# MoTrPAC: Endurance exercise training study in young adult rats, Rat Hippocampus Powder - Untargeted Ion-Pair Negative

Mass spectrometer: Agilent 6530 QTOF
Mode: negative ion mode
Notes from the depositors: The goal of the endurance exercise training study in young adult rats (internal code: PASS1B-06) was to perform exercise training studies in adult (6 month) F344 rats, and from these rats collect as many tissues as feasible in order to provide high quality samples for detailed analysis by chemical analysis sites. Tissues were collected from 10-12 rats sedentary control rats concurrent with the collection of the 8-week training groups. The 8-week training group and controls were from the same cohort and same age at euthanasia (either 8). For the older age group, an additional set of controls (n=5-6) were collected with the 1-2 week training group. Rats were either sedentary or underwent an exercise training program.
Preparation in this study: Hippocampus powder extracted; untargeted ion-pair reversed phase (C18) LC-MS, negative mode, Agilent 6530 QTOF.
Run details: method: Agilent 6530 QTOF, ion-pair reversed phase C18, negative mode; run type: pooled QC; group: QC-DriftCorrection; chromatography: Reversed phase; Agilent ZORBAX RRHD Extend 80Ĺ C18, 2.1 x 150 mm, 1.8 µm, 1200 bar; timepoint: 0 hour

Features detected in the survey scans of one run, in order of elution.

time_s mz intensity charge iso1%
547 1166.275 1.4e3 1 73
547 903.173 1.2e3 - -
547 303.120 1.1e3 - -
548 661.127 1.7e3 - -
549 1097.254 3.7e3 1 39
549 486.062 1.1e3 - -
550 117.019 3.6e3 - -
550 397.036 2.6e3 - -
550 279.011 2.5e3 - -
550 1119.236 2.1e3 1 60
550 507.085 1.6e3 - -
550 1141.217 1.6e3 - -
551 1038.021 5.5e3 1 24
553 844.160 5.6e3 1 38
553 629.135 2.6e3 1 31
554 1033.216 3.1e3 1 43
554 1077.176 3.1e3 1 50
554 304.061 3.1e3 - -
554 958.137 1.5e3 - -
554 564.065 1.5e3 - -
554 747.103 1.4e3 - -
554 790.109 1.4e3 - -
555 645.334 5.5e3 1 27
555 1055.195 5.4e3 1 36
555 887.100 4.9e3 - -
555 676.063 4.7e3 - -
555 1098.135 4.1e3 1 39
555 557.092 3.9e3 - -
555 1054.172 3.6e3 - -
555 909.082 3.5e3 - -
555 443.046 3.5e3 - -
555 866.137 3.2e3 1 26
555 768.125 3.0e3 - -
555 1120.116 2.8e3 - -
555 761.043 2.2e3 - -
555 648.308 2.2e3 - -
555 501.030 2.1e3 - -
555 78.960 1.9e3 - -
555 210.029 1.9e3 - -
555 888.116 1.7e3 - -
555 881.087 1.7e3 - -
555 670.052 1.7e3 - -
555 925.050 1.5e3 - -
555 289.996 1.2e3 - -
555 1142.101 1.2e3 - -
556 236.024 3.3e3 - -
556 1001.143 1.6e3 - -
556 718.145 1.4e3 - -
556 1023.125 1.3e3 - -
557 1079.175 4.8e3 - -
557 1035.212 3.4e3 1 47
557 884.112 1.6e3 - -
557 579.074 1.6e3 - -
558 868.140 5.3e3 - -
558 931.133 3.0e3 - -
558 953.115 2.2e3 - -
558 717.125 2.2e3 - -
558 322.045 2.0e3 - -
558 960.203 1.9e3 - -
558 890.120 1.5e3 1 48
558 982.186 1.4e3 - -
558 711.104 1.2e3 - -
558 862.131 1.1e3 - -
559 859.070 4.1e3 - -
559 820.047 3.2e3 - -
559 711.031 3.2e3 - -
559 720.099 2.9e3 - -
560 798.065 5.4e3 1 34
560 672.008 4.2e3 - -
560 669.033 2.2e3 - -
560 951.132 1.3e3 1 66
561 133.014 2.8e3 - -
561 650.029 1.3e3 - -
561 1191.036 1.3e3 - -
561 1169.052 1.3e3 - -
561 603.005 1.1e3 - -
562 1054.018 2.4e3 - -
562 1177.198 2.1e3 1 52
562 1197.049 1.8e3 1 53
562 912.110 1.8e3 1 44
562 934.090 1.1e3 - -
563 981.083 3.8e3 1 36
563 664.973 2.7e3 - -
563 810.166 1.6e3 - -
563 839.092 1.6e3 - -
564 801.099 5.2e3 1 27
564 778.048 2.1e3 1 44
564 1010.079 1.5e3 - -
565 819.072 4.0e3 1 35
566 643.117 3.7e3 1 28
566 994.116 3.4e3 1 36
566 841.058 1.7e3 1 37
566 997.095 1.1e3 - -
567 1016.096 2.5e3 1 40
567 1038.086 1.7e3 1 53
567 614.130 1.7e3 - -
567 975.117 1.5e3 - -
567 890.137 1.2e3 - -
568 1022.112 5.0e3 1 44
568 742.114 3.2e3 1 44
568 580.057 2.7e3 1 34
568 953.133 2.4e3 1 37
568 931.160 1.9e3 - -
568 1036.316 1.1e3 1 64
568 755.111 1.1e3 - -
569 1095.044 4.2e3 1 36
569 732.067 1.7e3 - -
569 284.089 1.5e3 - -
569 602.040 1.2e3 - -
570 521.107 4.9e3 - -
570 499.130 3.0e3 - -
570 782.139 2.6e3 1 36
570 543.088 1.9e3 1 50
570 477.147 1.8e3 - -
570 718.140 1.5e3 - -
570 88.041 1.5e3 - -
570 696.158 1.2e3 - -
571 984.142 5.7e3 1 31
571 387.044 3.2e3 - -
571 1000.109 3.1e3 1 60
571 937.146 2.1e3 1 42
571 759.114 2.0e3 1 34
571 130.051 1.9e3 - -
571 740.116 1.6e3 1 65
571 409.022 1.5e3 - -
571 710.040 1.4e3 - -
571 491.030 1.4e3 - -
571 546.106 1.2e3 - -
572 1028.106 4.0e3 1 35
572 1004.116 3.9e3 1 61
572 415.035 3.4e3 - -
572 612.064 2.5e3 - -
572 688.060 2.5e3 - -
572 505.062 1.7e3 1 27
572 1026.100 1.4e3 1 49
572 907.072 1.4e3 - -
572 582.115 1.2e3 - -
573 686.123 5.1e3 1 46
573 1177.154 2.9e3 1 43
573 507.141 1.4e3 - -
573 385.088 1.3e3 - -
574 649.366 4.6e3 1 40
574 456.048 4.5e3 - -
574 653.077 2.6e3 - -
574 610.057 2.2e3 - -
574 435.119 2.0e3 - -
574 708.103 1.3e3 - -
574 273.966 1.1e3 - -
575 675.062 2.3e3 - -
575 415.095 2.1e3 - -
575 478.031 1.9e3 - -
575 633.127 1.8e3 - -
575 673.052 1.6e3 - -
575 629.101 1.1e3 - -
576 397.086 1.8e3 - -
576 259.018 1.2e3 - -
576 695.032 1.2e3 - -
576 618.084 1.1e3 - -
577 777.076 4.3e3 1 31
577 498.104 1.9e3 - -
577 1169.128 1.6e3 - -
577 659.111 1.4e3 - -
578 755.095 5.3e3 1 32
578 736.362 5.1e3 1 30
578 497.102 2.4e3 - -
578 392.113 2.2e3 - -
578 1147.147 1.8e3 - -
578 1177.068 1.5e3 - -
578 906.125 1.4e3 - -
578 799.057 1.2e3 - -
578 905.131 1.1e3 - -
578 862.059 1.1e3 - -
578 928.105 1.1e3 - -
579 733.386 5.6e3 1 39
579 856.071 4.1e3 - -
579 1183.079 4.1e3 1 45
579 665.023 3.7e3 - -
579 662.050 2.6e3 - -
579 1106.071 2.4e3 - -
579 878.053 2.2e3 1 51
579 576.075 1.7e3 - -
579 961.082 1.5e3 - -
579 1155.083 1.5e3 - -
579 857.085 1.4e3 - -
579 900.034 1.1e3 - -
579 1192.196 1.1e3 1 48
579 659.011 1.1e3 - -
580 834.088 5.5e3 1 23
580 382.100 5.5e3 1 21
580 687.050 4.8e3 - -
580 810.050 4.3e3 1 39
580 1084.091 3.1e3 1 55
580 832.032 2.3e3 1 42
580 678.025 1.8e3 - -
580 682.129 1.7e3 - -
580 963.152 1.6e3 - -
580 1040.048 1.5e3 1 39
580 917.127 1.3e3 - -
580 228.997 1.2e3 - -
580 927.107 1.1e3 - -
580 358.053 1.1e3 - -
581 1045.051 4.6e3 1 34
581 135.030 4.1e3 - -
581 718.041 3.2e3 - -
581 1130.074 2.7e3 - -
581 1108.093 2.1e3 - -
581 968.047 1.7e3 - -
581 1067.034 1.4e3 - -
581 275.018 1.3e3 - -
581 709.034 1.3e3 - -
581 1152.055 1.3e3 1 65
581 740.021 1.2e3 - -
581 990.028 1.2e3 - -
582 962.068 3.8e3 1 43
582 138.971 2.7e3 - -
582 672.022 2.6e3 - -
582 801.079 1.9e3 1 24
582 694.004 1.6e3 - -
582 823.059 1.3e3 - -
583 464.000 3.5e3 - -
583 929.006 3.3e3 1 34
583 678.097 3.2e3 1 21
583 160.044 2.9e3 - -
583 526.997 2.7e3 - -
583 357.076 1.5e3 - -
583 639.045 1.4e3 - -
583 1006.031 1.3e3 1 85
583 325.071 1.2e3 - -
583 548.978 1.1e3 - -
584 868.001 5.4e3 1 21
584 504.077 4.7e3 - -
584 146.966 3.0e3 - -
584 889.983 2.3e3 - -
584 806.999 2.1e3 1 41
584 716.109 1.8e3 - -
584 828.980 1.4e3 - -
585 693.391 5.5e3 1 29
585 696.367 2.7e3 - -
585 424.977 2.3e3 - -
586 59.014 2.5e3 - -
586 522.945 2.0e3 - -
586 369.276 1.8e3 - -
586 561.967 1.7e3 - -
586 827.049 1.6e3 - -
586 1146.066 1.5e3 1 55
586 137.038 1.3e3 - -
586 529.122 1.1e3 - -
586 930.474 1.1e3 1 62
587 1185.092 3.4e3 1 23
587 539.985 2.1e3 - -
587 195.992 1.9e3 - -
587 306.076 1.8e3 - -
587 709.113 1.8e3 1 33
587 88.988 1.2e3 - -
588 1057.951 3.5e3 - -
588 1079.933 3.0e3 - -
588 725.059 1.6e3 - -
588 961.985 1.5e3 1 42
588 659.933 1.4e3 - -
589 780.388 3.2e3 1 34
589 1009.992 1.6e3 - -
589 1017.961 1.6e3 - -
590 904.015 4.7e3 - -
590 777.413 3.5e3 1 53
590 1180.030 2.8e3 - -
590 696.141 2.6e3 1 31
590 1107.139 1.7e3 1 45
591 1147.043 2.2e3 1 45
591 1104.047 2.0e3 - -
591 1103.081 1.6e3 - -
591 196.925 1.2e3 - -
592 436.956 4.0e3 - -
592 1048.078 2.8e3 - -
592 458.938 2.1e3 - -
592 360.971 1.8e3 - -
592 1042.058 1.7e3 - -
592 1045.141 1.2e3 - -
592 1169.095 1.2e3 1 45
593 1113.127 4.4e3 1 36
593 720.012 4.2e3 1 21
593 885.967 4.2e3 - -
593 722.950 3.5e3 - -
593 782.017 2.2e3 - -
593 641.205 2.1e3 - -
593 1084.929 1.4e3 - -
593 716.938 1.3e3 - -
593 1056.932 1.3e3 - -
593 545.974 1.3e3 - -
594 685.005 5.5e3 - -
594 345.009 2.9e3 - -
594 441.042 2.7e3 - -
594 1046.981 2.2e3 - -
594 1112.033 2.1e3 - -
594 706.986 1.2e3 - -
594 1158.928 1.1e3 - -
595 781.038 3.8e3 - -
595 912.076 3.2e3 - -
595 1143.970 2.7e3 1 30
595 740.393 2.5e3 1 50
595 1134.016 2.4e3 - -
595 739.009 1.3e3 - -
595 826.040 1.3e3 - -
596 708.997 5.6e3 1 19
596 999.109 5.4e3 1 39
596 868.071 3.4e3 - -
596 807.045 2.9e3 1 25
596 1136.025 2.4e3 - -
596 905.965 2.3e3 1 35
596 803.972 1.9e3 1 36
596 773.082 1.9e3 - -
596 681.072 1.9e3 - -
596 794.022 1.7e3 - -
596 1070.978 1.7e3 - -
596 737.418 1.6e3 1 44
596 821.939 1.2e3 - -
596 542.069 1.1e3 - -
597 369.000 3.5e3 - -
597 1158.007 3.2e3 1 35
597 818.010 2.8e3 1 26
597 730.978 1.8e3 - -
597 831.964 1.7e3 - -
597 891.008 1.6e3 - -
597 1038.172 1.4e3 - -
597 537.998 1.3e3 - -
597 525.949 1.2e3 - -
597 553.903 1.1e3 - -
598 1109.987 5.3e3 - -
598 1175.036 4.8e3 1 36
598 693.001 4.7e3 - -
598 1088.005 4.2e3 1 49
598 824.413 4.0e3 1 34
598 530.007 3.1e3 1 26
598 1120.028 2.6e3 1 55
598 1022.953 2.5e3 - -
598 869.050 2.4e3 - -
598 532.982 2.2e3 - -
598 682.957 2.2e3 - -
598 1142.012 2.1e3 1 73
598 690.987 1.5e3 - -
598 893.902 1.5e3 - -
598 714.982 1.4e3 - -
598 980.935 1.4e3 - -
598 1179.987 1.3e3 - -
598 974.504 1.3e3 - -
598 891.896 1.1e3 - -
599 769.990 5.1e3 1 27
599 1197.020 3.3e3 1 47
599 821.439 2.8e3 1 45
599 802.017 2.3e3 - -
599 1131.971 1.9e3 - -
599 670.961 1.5e3 - -
599 485.103 1.5e3 - -
599 918.998 1.5e3 - -
599 1023.984 1.4e3 - -
599 697.180 1.2e3 - -
599 642.963 1.2e3 - -
599 912.992 1.2e3 - -
600 552.997 1.9e3 - -
600 513.004 1.5e3 - -
600 823.997 1.4e3 - -
600 674.990 1.3e3 - -
600 673.969 1.2e3 - -
601 405.029 3.9e3 1 22
601 662.011 3.4e3 - -
601 518.085 1.4e3 - -
601 683.994 1.3e3 - -
601 353.006 1.3e3 - -
602 1015.553 2.2e3 1 62
602 683.214 1.8e3 - -
602 674.085 1.7e3 1 32
604 781.444 3.6e3 1 39
605 662.157 5.1e3 1 24
605 784.419 3.8e3 1 48
605 1018.528 3.1e3 1 47
606 916.212 2.0e3 1 64
606 493.105 1.4e3 - -
607 611.145 4.3e3 1 28
608 865.465 4.1e3 1 48
609 1059.579 4.0e3 1 57
610 360.088 1.9e3 - -
610 346.055 1.2e3 - -
611 338.989 2.5e3 - -
611 766.107 1.7e3 1 32
611 845.981 1.4e3 - -
612 700.967 5.7e3 1 18
612 828.445 2.9e3 1 48
612 722.949 2.7e3 - -
612 744.125 2.0e3 - -
612 1062.942 1.9e3 - -
612 744.930 1.8e3 - -
612 1040.967 1.8e3 - -
612 527.971 1.4e3 - -
612 1084.922 1.4e3 - -
612 360.970 1.3e3 - -
612 390.116 1.3e3 - -
612 426.113 1.3e3 - -
612 1018.980 1.2e3 - -
612 455.097 1.1e3 - -
613 404.132 3.8e3 1 28
613 825.470 3.0e3 1 34
